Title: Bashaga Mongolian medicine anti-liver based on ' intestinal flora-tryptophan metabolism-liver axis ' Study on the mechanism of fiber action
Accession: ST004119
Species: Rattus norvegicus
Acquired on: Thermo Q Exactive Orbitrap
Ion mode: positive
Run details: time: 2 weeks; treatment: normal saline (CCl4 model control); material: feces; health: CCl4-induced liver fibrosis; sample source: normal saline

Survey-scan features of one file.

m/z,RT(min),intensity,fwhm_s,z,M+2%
453.3366,6.72,4.0e5,11,-,-
257.2265,6.72,4.0e5,11,-,-
193.1225,6.72,3.6e5,11,-,-
287.2009,6.72,3.6e5,6,-,-
513.3557,6.72,3.4e5,17,-,-
233.1538,6.72,3.3e5,13,-,-
131.0858,6.72,3.3e5,13,-,-
237.1487,6.72,3.2e5,17,-,-
265.1801,6.72,3.0e5,9,-,-
217.1955,6.72,2.9e5,15,-,-
663.4442,6.72,2.7e5,19,-,-
413.3418,6.72,2.7e5,15,-,-
107.0860,6.72,2.6e5,15,-,-
477.3203,6.72,2.6e5,13,-,-
758.4528,6.72,2.5e5,22,-,-
223.1695,6.72,2.4e5,15,-,-
487.3051,6.72,2.3e5,26,-,-
112.5198,6.72,2.3e5,11,-,-
155.1068,6.72,2.2e5,19,-,-
497.3243,6.72,1.8e5,26,-,-
483.3093,6.72,1.7e5,28,-,-
192.0657,6.76,2.1e6,13,-,-
564.3321,6.76,9.4e5,9,1,-
248.1486,6.76,8.0e5,9,-,-
599.3694,6.76,7.3e5,11,-,-
546.3221,6.76,5.9e5,11,-,-
568.3405,6.76,3.9e5,17,-,-
174.0552,6.76,3.7e5,13,-,-
302.1859,6.76,3.6e5,17,-,-
241.1953,6.76,2.8e5,9,-,-
405.3152,6.76,2.7e5,17,-,-
675.3195,6.76,2.2e5,24,-,-
837.4083,6.76,1.9e5,26,-,-
501.3559,6.76,1.5e5,30,-,-
600.3586,6.79,2.2e6,13,1,6
413.2665,6.79,2.0e6,6,-,-
351.2533,6.79,1.8e6,17,-,-
331.2480,6.79,8.5e5,9,-,-
670.3647,6.79,7.7e5,24,1,-
469.2932,6.79,6.7e5,22,-,-
128.0498,6.79,2.6e5,11,-,-
337.2529,6.83,2.2e6,9,-,-
277.2165,6.83,1.3e6,24,-,-
371.2408,6.83,1.1e6,11,1,-
193.1591,6.83,5.5e5,15,-,-
335.2197,6.83,5.4e5,13,-,-
443.3165,6.83,5.2e5,15,-,-
471.3474,6.83,3.7e5,17,-,-
358.3317,6.83,3.6e5,9,-,-
543.3255,6.83,3.3e5,13,-,-
205.1227,6.83,1.9e5,50,-,-
313.2373,6.83,1.8e5,17,-,-
231.2111,6.83,1.6e5,11,-,-
259.2059,6.83,1.5e5,128,-,-
475.3048,6.83,1.3e5,15,-,-
263.1646,6.86,1.8e6,9,-,-
415.1885,6.86,9.8e5,9,-,-
299.2584,6.86,5.7e5,13,-,-
391.3361,6.86,5.2e5,9,-,-
233.1903,6.86,5.2e5,9,-,-
397.3105,6.86,4.1e5,22,-,-
445.3681,6.86,4.0e5,11,-,-
205.1590,6.86,3.6e5,13,-,-
245.1538,6.86,2.3e5,17,-,-
247.2060,6.86,1.7e5,13,-,-
191.1434,6.86,1.7e5,26,-,-
217.1591,6.86,1.6e5,19,-,-
331.2846,6.86,1.6e5,17,-,-
499.3395,6.86,1.5e5,13,-,-
293.2113,6.90,1.3e6,13,1,-
419.3312,6.90,1.0e6,9,1,-
441.3732,6.90,9.5e5,11,1,-
203.1433,6.90,2.4e5,19,-,-
379.2997,6.90,2.2e5,9,-,-
407.3302,6.90,1.9e5,17,-,-
329.2479,6.90,1.7e5,9,-,-
466.2936,6.90,1.5e5,11,-,-
123.0492,6.90,1.4e5,19,-,-
179.1434,6.90,1.4e5,30,-,-
391.2459,6.94,1.1e6,15,1,-
498.3279,6.94,1.1e6,11,-,-
359.1856,6.94,7.9e5,9,-,-
424.2825,6.94,6.0e5,9,-,-
689.4011,6.94,5.1e5,26,1,-
374.3268,6.94,3.9e5,9,-,-
526.3020,6.94,3.3e5,11,-,-
342.3371,6.94,1.9e5,13,-,-
285.2426,6.94,1.6e5,13,-,-
369.2632,6.94,1.5e5,22,-,-
142.9839,6.94,1.3e5,17,-,-
172.1699,6.94,1.3e5,17,-,-
394.2779,6.97,1.5e6,9,1,-
281.2478,6.97,1.1e6,9,-,-
263.2372,6.97,6.7e5,11,-,-
417.2968,6.97,3.7e5,11,-,-
195.0808,6.97,3.3e5,9,-,-
197.0964,6.97,3.1e5,9,-,-
130.1645,6.97,1.5e5,17,-,-
311.2581,6.97,1.4e5,13,-,-
440.2771,7.01,1.1e6,9,-,-
439.3212,7.01,9.5e5,9,1,-
411.3262,7.01,4.3e5,11,-,-
401.3422,7.01,3.8e5,9,-,-
463.2824,7.01,3.4e5,7,-,-
110.5222,7.01,3.2e5,35,-,-
209.0963,7.01,3.0e5,9,-,-
239.1645,7.01,2.9e5,11,-,-
393.3151,7.01,2.7e5,11,-,-
305.2476,7.01,1.7e5,43,-,-
447.3472,7.01,1.6e5,50,-,-
340.2932,7.01,1.5e5,30,-,-
200.2015,7.04,2.3e6,9,-,-
473.3630,7.04,2.2e6,9,-,-
417.3367,7.04,6.4e5,11,1,-
508.3424,7.04,1.6e5,9,-,-
496.3405,7.08,1.8e6,11,-,-
493.2933,7.08,1.1e6,22,1,-
511.3040,7.08,7.5e5,24,1,-
401.2879,7.08,5.0e5,13,-,-
484.2679,7.08,3.9e5,9,-,-
533.2858,7.08,2.9e5,22,-,-
225.0297,7.08,1.9e5,52,-,-
439.2845,7.08,1.9e5,15,-,-
331.7087,7.08,1.9e5,33,-,-
414.3581,7.08,1.4e5,11,-,-
462.2983,7.12,1.9e6,9,1,-
131.5338,7.12,1.7e6,91,-,-
358.3683,7.12,1.2e6,9,-,-
448.3253,7.12,9.1e5,9,1,-
459.3475,7.12,7.2e5,11,-,-
339.2896,7.12,6.5e5,33,-,-
475.2827,7.12,5.9e5,22,-,-
200.2278,7.12,4.7e5,37,-,-
360.2279,7.12,4.5e5,74,-,-
427.3214,7.12,4.4e5,15,1,-
112.5201,7.12,3.6e5,26,-,-
201.2356,7.12,1.8e5,30,-,-
399.3262,7.15,2.1e6,11,1,-
485.2497,7.15,8.4e5,11,1,-
195.1748,7.15,6.8e5,9,-,-
215.1796,7.15,5.8e5,13,-,-
326.3783,7.15,5.6e5,11,-,-
507.2317,7.15,4.3e5,11,-,-
161.1327,7.15,4.2e5,11,-,-
515.3350,7.15,3.7e5,15,1,-
503.3716,7.15,3.5e5,11,-,-
374.3630,7.15,3.1e5,9,-,-
307.2268,7.15,3.1e5,13,-,-
497.3614,7.15,2.9e5,15,-,-
495.3088,7.15,2.8e5,13,-,-
714.3906,7.15,2.6e5,13,-,-
485.3254,7.15,2.2e5,13,-,-
251.2009,7.15,2.2e5,15,-,-
437.3049,7.15,1.9e5,28,-,-
130.1541,7.15,1.6e5,24,-,-
229.1952,7.15,1.6e5,9,-,-
122.0604,7.15,1.5e5,74,-,-
719.4479,7.15,1.5e5,65,-,-
299.1267,7.15,1.5e5,98,-,-
445.2783,7.15,1.4e5,22,-,-
358.2952,7.15,1.4e5,28,-,-
219.1746,7.19,1.6e6,9,-,-
318.7064,7.19,1.2e6,9,-,-
409.3472,7.19,1.1e6,11,1,-
149.1328,7.19,9.6e5,9,-,-
189.1641,7.19,8.8e5,9,-,-
201.1640,7.19,8.8e5,9,-,-
207.1747,7.19,8.8e5,9,-,-
331.2632,7.19,8.7e5,9,-,-
263.2007,7.19,8.7e5,9,-,-
203.1798,7.19,7.2e5,9,-,-
275.1230,7.19,7.1e5,7,-,-
135.1171,7.19,6.4e5,9,-,-
403.3360,7.19,6.3e5,9,-,-
165.0914,7.19,6.1e5,9,-,-
282.2791,7.19,6.0e5,7,-,-
245.1903,7.19,5.8e5,9,-,-
249.1851,7.19,5.6e5,9,-,-
551.2403,7.19,5.5e5,9,-,-
177.1640,7.19,5.5e5,9,-,-
501.3032,7.19,5.4e5,9,-,-
233.1903,7.19,5.4e5,9,-,-
291.2322,7.19,5.1e5,9,-,-
411.3626,7.19,5.1e5,11,-,-
205.1590,7.19,4.8e5,13,-,-
273.2216,7.19,4.5e5,9,-,-
193.1590,7.19,4.4e5,11,-,-
276.1236,7.19,4.2e5,9,-,-
133.1015,7.19,3.8e5,9,-,-
231.1748,7.19,3.8e5,9,-,-
147.1171,7.19,3.6e5,9,-,-
287.2008,7.19,3.3e5,9,-,-
217.1955,7.19,3.3e5,9,-,-
498.2575,7.19,3.1e5,9,-,-
163.1483,7.19,3.1e5,11,-,-
145.1014,7.19,3.1e5,11,-,-
191.1796,7.19,2.9e5,13,-,-
173.1329,7.19,2.8e5,13,-,-
314.3419,7.19,2.7e5,11,-,-
119.0860,7.19,2.7e5,9,-,-
